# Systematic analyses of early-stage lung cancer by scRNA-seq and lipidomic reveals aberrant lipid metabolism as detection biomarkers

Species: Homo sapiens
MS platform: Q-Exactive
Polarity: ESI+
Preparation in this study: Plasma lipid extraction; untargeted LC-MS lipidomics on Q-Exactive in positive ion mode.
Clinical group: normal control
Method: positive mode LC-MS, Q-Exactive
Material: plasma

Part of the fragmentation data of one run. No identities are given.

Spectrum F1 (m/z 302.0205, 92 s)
#peak_mz;Relative
70.0659;8
72.9381;3
90.9484;3
91.9300;3
97.0769;3
99.0923;4
102.0922;18
106.0656;4
112.1001;41
114.9358;4
115.9800;3
118.9877;4
174.0090;5
189.0326;3
205.0239;4
212.0259;3
217.0276;7
229.9992;4
237.0506;100
238.0537;13
283.0103;3
302.0230;30

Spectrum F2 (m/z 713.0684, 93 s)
#peak_mz;Relative
71.0380;21
73.0348;8
88.0643;22
90.0613;7
105.0905;2
177.0438;92
179.0409;100
181.0381;20
230.0459;3
232.0446;7
283.0504;34
285.0477;78
287.0448;46
289.0401;5
336.0541;15
338.0505;63
340.0478;44
342.0451;10
391.0545;9
393.0530;13
444.0577;2
446.0525;4

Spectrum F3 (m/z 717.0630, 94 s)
#peak_mz;Relative
71.0378;13
73.0349;8
88.0641;13
89.0607;6
90.0615;7
91.9296;6
177.0438;40
179.0409;100
181.0381;54
183.0358;7
285.0481;53
287.0451;75
289.0414;46
338.0507;25
340.0485;62
342.0445;46
344.0432;13
393.0507;4
395.0464;5
397.0392;5
448.0470;5
539.8184;4

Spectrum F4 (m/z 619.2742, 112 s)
#peak_mz;Relative
59.0613;24
88.1128;4
321.1316;100
322.1357;11

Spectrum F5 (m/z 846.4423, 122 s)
#peak_mz;Relative
69.0344;6
107.0862;10
111.0446;2
119.0860;100
120.0893;5
129.0550;3
135.0808;30
147.0656;2
281.1390;4
415.2123;35
416.2155;5

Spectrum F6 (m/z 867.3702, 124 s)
#peak_mz;Relative
91.9296;2
119.0859;4
437.1928;11
453.1684;100
454.1737;16

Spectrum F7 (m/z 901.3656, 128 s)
#peak_mz;Relative
437.1942;10
438.1977;2
487.1632;100
488.1666;13

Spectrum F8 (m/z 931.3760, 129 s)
#peak_mz;Relative
437.1947;13
438.1966;2
517.1740;100
518.1773;13

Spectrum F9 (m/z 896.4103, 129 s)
#peak_mz;Relative
83.0500;12
107.0859;5
117.0106;12
119.0860;38
135.0808;11
147.0207;6
165.0314;4
175.0158;15
181.0267;8
231.0785;4
275.0692;4
331.1310;39
332.1328;5
377.0917;12
387.1938;24
388.1970;3
409.1184;9
415.2122;11
433.1547;37
434.1573;6
465.1815;100
466.1849;15

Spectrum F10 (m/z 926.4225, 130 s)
#peak_mz;Relative
83.0500;19
91.9328;4
107.0860;4
119.0861;41
127.0159;5
135.0808;15
165.0310;4
181.0268;11
189.0316;4
195.0423;44
227.0480;2
313.1217;8
369.1825;8
415.2124;17
416.2186;4
439.1299;29
495.1922;100
496.1959;14

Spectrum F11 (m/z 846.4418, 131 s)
#peak_mz;Relative
69.0344;6
107.0862;9
111.0446;2
119.0860;100
120.0893;5
129.0552;3
135.0809;31
147.0654;3
281.1390;5
415.2125;37
416.2155;6

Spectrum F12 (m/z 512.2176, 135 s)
#peak_mz;Relative
55.0218;5
55.0552;3
57.0709;5
71.0863;3
83.0499;40
113.0004;11
127.0159;6
147.1173;3
165.0315;15
181.0265;16
189.0317;13
195.0422;91
196.0460;4
227.0474;3
245.0941;4
313.1205;9
369.1832;11
383.0663;3
439.1291;32
440.1332;4
495.1921;100
496.1957;18

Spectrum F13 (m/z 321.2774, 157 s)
#peak_mz;Relative
91.9296;6
111.1175;3
127.0730;2
139.0733;6
195.1380;6
209.1515;100
210.1541;8
211.0970;8
303.1374;2
305.1348;8
321.2769;75

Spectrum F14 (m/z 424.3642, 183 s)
#peak_mz;Relative
59.0613;12
88.1129;100
89.1162;3

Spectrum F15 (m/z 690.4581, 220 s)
#peak_mz;Relative
57.0708;3
59.0613;7
91.9289;4
203.1070;18
259.1698;100
260.1731;13
673.2722;4

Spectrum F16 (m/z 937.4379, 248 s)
#peak_mz;Relative
86.0967;3
91.9311;5
104.1082;4
121.9109;3
300.1466;3
301.1423;92
302.1444;5
312.8909;3
439.9707;3
464.4931;3
548.1010;3
623.5913;3
659.2886;100
660.2948;27

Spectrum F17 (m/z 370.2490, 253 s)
#peak_mz;Relative
59.0607;3
91.9314;2
320.2574;4
334.2724;100
335.2755;17
370.2493;25

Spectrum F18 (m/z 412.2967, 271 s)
#peak_mz;Relative
59.0613;22
74.0973;3
88.1127;3
91.9303;4
376.3194;100
377.3230;19
412.2964;29

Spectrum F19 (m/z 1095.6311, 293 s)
#peak_mz;Relative
86.0970;2
91.9335;2
104.1075;5
184.0739;11
427.3039;100
428.3075;15
546.3530;2
691.3135;40
692.3205;11

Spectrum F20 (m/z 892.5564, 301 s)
#peak_mz;Relative
73.0293;3
91.9287;17
104.1076;15
163.0393;52
184.0739;10
203.1065;17
219.1022;100
219.1746;13
220.1052;6
259.1696;90
260.1737;9
372.8208;3
522.4670;3
541.2809;3
546.3638;3
745.3969;3
863.9383;3
892.5598;6

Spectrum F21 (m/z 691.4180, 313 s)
#peak_mz;Relative
59.0614;7
71.9951;1
83.0502;1
91.9317;2
97.0137;1
118.0939;1
184.0732;3
195.0412;1
219.1744;1
309.2771;1
379.2629;1
497.2855;1
634.2278;1
655.1584;1
691.4178;100

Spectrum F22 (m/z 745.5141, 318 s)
#peak_mz;Relative
59.0614;14
73.0292;4
131.0017;2
149.0120;2
295.1945;18
313.2057;100
314.2084;9
331.2164;48
332.2185;5
369.2316;12
387.2417;10
415.2372;48
416.2418;5
607.4626;6
699.5045;6

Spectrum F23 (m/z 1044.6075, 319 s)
#peak_mz;Relative
81.0194;22
86.0972;20
91.9329;13
94.0268;11
104.1075;3
125.0001;19
150.0883;4
184.0738;100
221.1754;22
236.1627;11
250.1783;45
266.1729;20
362.3036;4
406.2928;3
408.3086;20
637.3043;8
659.2870;17
660.2853;8
713.5126;46
714.5128;22
1008.5149;3
1044.6017;19

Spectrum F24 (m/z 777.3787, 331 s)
#peak_mz;Relative
59.0613;39
88.1129;100
89.1161;10

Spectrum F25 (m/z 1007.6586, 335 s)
#peak_mz;Relative
86.0972;28
91.9319;16
93.0704;2
125.0003;16
184.0738;100
185.0765;2
845.0408;2

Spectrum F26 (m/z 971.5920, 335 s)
#peak_mz;Relative
71.0737;1
86.0972;12
91.9323;1
107.9484;2
107.9563;4
108.0674;1
125.0002;6
184.0738;47
219.1748;2
259.1718;3
299.1644;1
301.1786;3
369.2057;4
370.2071;1
385.2011;1
443.2460;4
489.2514;1
529.2776;6
693.4022;6
715.5098;2
719.4135;4
971.5869;100

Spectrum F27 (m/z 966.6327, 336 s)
#peak_mz;Relative
184.0739;5
188.0838;4
203.1072;21
259.1697;100
260.1732;11

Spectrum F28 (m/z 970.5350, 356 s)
#peak_mz;Relative
86.0973;22
91.9322;3
125.0005;14
184.0739;100
185.0780;3
389.2758;2
970.5308;17

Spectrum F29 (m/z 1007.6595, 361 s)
#peak_mz;Relative
82.0033;4
86.0973;35
91.9305;8
111.8401;5
125.0007;10
163.0395;5
184.0739;100
219.1027;6
231.1581;6
238.0162;5
259.1694;7
276.0364;4
342.3459;5
529.1616;6
914.8069;6
986.3881;5

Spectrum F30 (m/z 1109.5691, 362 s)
#peak_mz;Relative
86.0972;12
91.9321;15
119.0856;5
125.0003;3
181.0261;3
184.0739;59
184.2296;3
324.7693;3
428.9508;4
560.3848;4
883.5970;4
1074.4763;4
1109.5698;100

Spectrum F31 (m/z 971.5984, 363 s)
#peak_mz;Relative
71.0737;3
86.0972;19
91.9292;3
125.0002;10
184.0739;100
185.0769;8
219.1746;3
857.4426;8
858.4506;9
859.4517;6
869.5208;2
896.5094;3
897.5120;34
898.5217;22

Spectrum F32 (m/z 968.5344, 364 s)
#peak_mz;Relative
86.0972;23
91.9328;8
98.9844;2
125.0005;11
163.0391;10
184.0739;100
185.0769;2
203.1066;2
219.1016;15
219.1756;3
220.1056;7
259.1700;13
260.1740;4
968.5310;19

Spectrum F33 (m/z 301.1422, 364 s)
#peak_mz;Relative
55.0568;1
59.0077;1
59.0613;1
91.9312;5
93.0580;2
102.0918;2
106.0656;4
164.9203;1
199.2205;1
301.1422;100

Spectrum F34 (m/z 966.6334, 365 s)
#peak_mz;Relative
83.0497;5
86.0970;6
91.9318;14
107.0493;4
125.0004;6
149.0598;4
163.0394;62
163.1120;17
184.0740;41
203.1073;36
219.1022;84
219.1754;19
220.1058;5
259.1698;100
260.1731;13
267.1236;4
338.1742;6
340.9675;4
647.4890;4
820.4807;4
858.5098;5
903.6080;4

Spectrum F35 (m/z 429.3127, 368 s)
#peak_mz;Relative
57.0708;3
59.0612;9
85.0654;7
90.9773;3
91.9282;3
91.9332;4
102.1287;2
174.1497;4
376.3200;9
377.3218;3
390.3353;100
390.3725;2
391.3392;71
391.3913;2
392.3412;22
429.3134;25

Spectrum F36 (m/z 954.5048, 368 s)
#peak_mz;Relative
86.0973;18
91.9302;2
104.1077;3
125.0004;11
184.0740;100
185.0768;2
454.9284;2
812.8049;2
916.5025;2
918.5204;2
954.4954;11

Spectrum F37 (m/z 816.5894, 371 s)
#peak_mz;Relative
59.0613;8
59.9765;4
77.9477;4
91.9323;6
155.1186;5
184.0736;11
287.9172;5
332.4132;5
390.3354;100
391.3376;8
426.3112;77
617.7623;7
726.0577;6

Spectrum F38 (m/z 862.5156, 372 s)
#peak_mz;Relative
86.0973;21
91.9335;8
125.0003;9
184.0740;100
564.9194;2
681.3248;2
848.0317;2

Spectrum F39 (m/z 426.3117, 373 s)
#peak_mz;Relative
376.3192;6
390.3351;100
391.3383;22
426.3118;35

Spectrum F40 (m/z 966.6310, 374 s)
#peak_mz;Relative
91.9273;3
91.9339;5
184.0740;8
188.0836;3
203.1074;14
219.1741;7
259.1698;100
260.1734;12

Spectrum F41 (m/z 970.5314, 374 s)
#peak_mz;Relative
71.0738;2
86.0972;21
104.1076;2
125.0003;11
184.0738;100
185.0773;5
938.5845;5
970.5328;18

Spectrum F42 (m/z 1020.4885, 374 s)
#peak_mz;Relative
86.0972;23
125.0002;13
184.0739;100
185.0776;2
1020.4870;22

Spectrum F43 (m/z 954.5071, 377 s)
#peak_mz;Relative
86.0972;21
91.9300;3
125.0007;11
184.0738;100
185.0770;9
753.9796;2
918.5168;2
954.5189;12

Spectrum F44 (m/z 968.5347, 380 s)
#peak_mz;Relative
86.0973;20
91.9303;5
125.0005;12
184.0739;100
259.1687;8
260.1726;4
968.5363;16

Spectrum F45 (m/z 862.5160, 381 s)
#peak_mz;Relative
60.0818;4
86.0972;19
125.0003;12
184.0739;100
185.0769;3
862.5118;11

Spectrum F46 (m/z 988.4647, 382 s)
#peak_mz;Relative
71.0740;2
86.0973;31
91.9297;11
125.0004;11
138.9213;2
184.0740;100
185.0767;4
198.0896;3
589.6877;3
635.9107;3
964.7567;3
964.9496;2
988.4601;31

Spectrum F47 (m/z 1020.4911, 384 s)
#peak_mz;Relative
86.0973;23
91.9277;3
91.9339;6
98.9846;2
125.0001;12
184.0738;100
185.0774;6
1020.4839;18

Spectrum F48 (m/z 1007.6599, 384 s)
#peak_mz;Relative
86.0971;27
91.9332;7
125.0001;16
153.0009;4
184.0741;100
682.1300;6
809.4106;6

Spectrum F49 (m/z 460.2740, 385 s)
#peak_mz;Relative
57.0708;3
59.0613;100
80.9486;2
85.1019;2
91.9295;3
311.2605;2
388.3196;32
389.3228;3
424.2962;3
460.2745;16

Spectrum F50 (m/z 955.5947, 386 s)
#peak_mz;Relative
86.0972;16
91.9293;3
125.0004;8
184.0738;68
185.0777;2
219.1746;9
259.1713;1
301.1806;4
369.2024;7
427.2483;3
443.2398;3
677.4054;5
955.5939;100

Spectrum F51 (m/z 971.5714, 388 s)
#peak_mz;Relative
86.0972;19
107.9537;4
125.0003;14
184.0739;94
185.0778;6
897.5122;6
971.5674;100

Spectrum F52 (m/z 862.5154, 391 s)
#peak_mz;Relative
60.0816;2
86.0973;18
91.9306;4
125.0005;10
184.0739;100
185.0775;4
862.5057;10

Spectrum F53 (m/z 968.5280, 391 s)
#peak_mz;Relative
86.0972;22
91.9305;3
104.1074;2
125.0004;11
184.0739;100
185.0777;5
259.1690;5
968.5330;12

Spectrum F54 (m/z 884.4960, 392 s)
#peak_mz;Relative
71.0737;5
86.0973;52
91.9316;32
93.0704;4
95.0868;4
124.9999;5
146.9819;31
153.9120;4
184.0739;100
235.7324;4
298.2288;4
436.3212;4
611.4669;14
629.4764;83
630.4791;27
665.4593;5
676.5737;4
707.5043;4
825.4124;6
826.4195;4
848.5212;8
884.4897;58

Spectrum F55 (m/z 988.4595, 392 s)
#peak_mz;Relative
71.0737;3
86.0972;28
91.9310;3
104.1076;3
125.0003;13
184.0739;100
185.0770;6
259.1694;3
697.5016;6
952.5126;5
988.4606;23

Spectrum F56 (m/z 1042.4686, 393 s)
#peak_mz;Relative
81.0708;2
86.0972;46
91.9269;4
91.9331;14
98.9852;2
104.1077;3
124.9998;14
146.9825;4
184.0740;100
185.0781;2
196.2016;2
215.8225;2
248.7196;2
327.6742;2
336.2984;2
681.4694;2
713.4991;38
714.4992;13
749.4706;4
983.3844;10
1042.4729;68

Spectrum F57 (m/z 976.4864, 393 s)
#peak_mz;Relative
71.0736;3
86.0972;29
125.0003;15
146.9816;4
184.0739;100
185.0775;8
683.4850;5
684.4852;4
685.5023;4
686.5016;3
917.4236;4
940.5088;4
976.4774;21

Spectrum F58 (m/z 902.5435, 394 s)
#peak_mz;Relative
86.0973;20
91.9293;2
125.0002;10
184.0739;100
185.0775;4
902.5425;6

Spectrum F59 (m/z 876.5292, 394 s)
#peak_mz;Relative
71.0738;2
86.0972;23
91.9295;5
125.0002;11
184.0739;100
185.0777;4
876.5281;13

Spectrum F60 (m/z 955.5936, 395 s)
#peak_mz;Relative
71.0738;2
86.0973;22
104.1075;2
125.0003;12
184.0739;100
185.0774;5
219.1746;7
259.1689;3
301.1774;4
369.2045;6
443.2424;2
677.4050;5
703.4196;3
955.5951;81

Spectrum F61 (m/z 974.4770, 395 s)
#peak_mz;Relative
71.0736;3
86.0972;21
91.9302;3
125.0002;12
184.0739;100
185.0775;7
683.4844;2
974.4788;16

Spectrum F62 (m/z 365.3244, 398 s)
#peak_mz;Relative
62.9825;1
63.0426;1
81.0529;2
88.1130;1
91.9279;2
91.9341;2
99.0635;11
104.0876;1
291.2876;1
347.3148;1
365.3246;100

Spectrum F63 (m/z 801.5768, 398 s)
#peak_mz;Relative
56.9655;2
131.0019;3
149.0125;3
323.2261;27
341.2372;100
342.2403;11
359.2479;28
360.2516;4
397.2632;7
415.2736;7
443.2688;41
444.2740;6
663.5218;5
681.5360;3
755.5667;5
